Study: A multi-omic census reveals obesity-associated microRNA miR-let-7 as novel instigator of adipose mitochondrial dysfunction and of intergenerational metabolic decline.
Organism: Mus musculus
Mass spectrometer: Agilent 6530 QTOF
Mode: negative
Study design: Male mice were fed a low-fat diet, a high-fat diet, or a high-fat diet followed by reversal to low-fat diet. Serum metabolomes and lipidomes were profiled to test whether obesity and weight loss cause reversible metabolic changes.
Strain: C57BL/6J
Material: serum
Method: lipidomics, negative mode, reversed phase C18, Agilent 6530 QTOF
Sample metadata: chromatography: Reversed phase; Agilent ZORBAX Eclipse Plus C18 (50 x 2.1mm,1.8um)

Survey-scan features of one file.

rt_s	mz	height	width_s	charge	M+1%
841	449.017	1.4e3	12	-	-
841	169.062	1.4e3	7	-	-
841	896.996	1.3e3	88	-	-
841	146.969	1.3e3	23	-	-
841	715.322	1.1e3	5	-	-
842	465.014	1.4e3	13	-	-
843	365.026	2.7e3	23	-	-
843	422.131	1.6e3	34	-	-
843	301.005	1.4e3	13	-	-
843	203.104	1.3e3	3	-	-
843	560.994	1.2e3	14	-	-
843	857.017	1.2e3	4	-	-
843	851.010	1.2e3	12	-	-
843	179.059	1.3e3	18	-	-
843	327.113	1.2e3	9	-	-
843	370.016	1.1e3	10	-	-
843	415.304	1.1e3	10	-	-
844	358.995	2.3e3	55	-	-
844	256.235	1.8e3	14	-	-
844	657.013	1.1e3	18	-	-
844	225.024	2.5e3	17	-	-
844	271.088	1.4e3	4	-	-
844	531.013	1.3e3	8	-	-
844	303.002	1.2e3	20	-	-
844	827.031	1.1e3	3	-	-
845	464.136	1.6e3	20	-	-
845	155.028	1.6e3	16	-	-
845	702.029	1.4e3	83	-	-
845	489.295	1.1e3	24	-	-
846	253.215	2.0e3	9	-	-
846	777.017	1.5e3	59	-	-
846	102.934	1.3e3	45	-	-
846	676.990	1.2e3	10	-	-
846	367.028	1.2e3	8	-	-
846	706.974	1.1e3	13	-	-
847	447.014	3.1e3	11	-	-
847	101.017	1.7e3	7	-	-
847	217.122	1.5e3	6	-	-
848	289.021	1.5e3	9	-	-
848	382.133	1.3e3	21	-	-
848	465.020	1.1e3	3	-	-
848	139.004	1.4e3	4	-	-
848	128.034	1.2e3	18	-	-
849	1183.011	1.4e3	26	-	-
849	446.204	1.3e3	10	-	-
849	385.001	1.2e3	12	-	-
849	1059.015	1.1e3	13	-	-
849	284.269	1.1e3	5	-	-
849	422.129	1.5e3	12	-	-
849	909.024	1.1e3	31	-	-
849	1176.990	1.1e3	16	-	-
850	301.008	1.3e3	4	-	-
850	551.213	3.1e3	5	-	-
850	225.998	1.7e3	4	-	-
850	221.002	1.6e3	14	-	-
850	203.101	1.6e3	14	-	-
850	370.006	1.6e3	5	-	-
850	373.203	1.2e3	5	-	-
850	1111.019	1.1e3	24	-	-
851	270.088	1.3e3	7	-	-
851	212.099	1.3e3	5	-	-
851	939.006	1.3e3	18	-	-
852	538.028	1.1e3	12	-	-
852	464.137	1.6e3	8	-	-
853	283.032	3.1e3	22	-	-
853	529.010	2.6e3	6	-	-
853	241.094	1.6e3	16	-	-
853	449.023	1.5e3	14	-	-
853	311.166	1.6e3	12	-	-
853	711.021	1.5e3	51	-	-
853	134.045	1.2e3	4	-	-
854	195.083	1.2e3	2	-	-
854	202.034	1.1e3	7	-	-
854	311.161	1.3e3	7	-	-
854	856.001	1.1e3	19	-	-
855	422.994	1.6e3	13	-	-
855	560.992	1.2e3	10	-	-
855	1289.048	1.2e3	42	-	-
855	142.116	1.5e3	17	-	-
855	977.019	1.5e3	26	-	-
855	851.003	1.4e3	19	-	-
855	337.231	1.2e3	32	-	-
856	370.012	1.3e3	12	-	-
856	374.033	1.2e3	5	-	-
856	365.027	2.9e3	17	-	-
856	1080.996	1.2e3	6	-	-
856	964.021	1.1e3	15	-	-
857	404.988	1.6e3	4	-	-
857	217.122	1.6e3	5	-	-
857	792.863	1.4e3	12	-	-
857	446.202	1.2e3	19	-	-
857	289.018	1.3e3	7	-	-
857	238.999	1.3e3	16	-	-
857	793.026	1.2e3	5	-	-
858	627.215	1.2e3	5	-	-
858	337.229	1.2e3	4	-	-
858	303.000	1.2e3	16	-	-
859	101.017	1.9e3	11	-	-
859	711.026	1.4e3	4	-	-
859	651.001	1.3e3	5	-	-
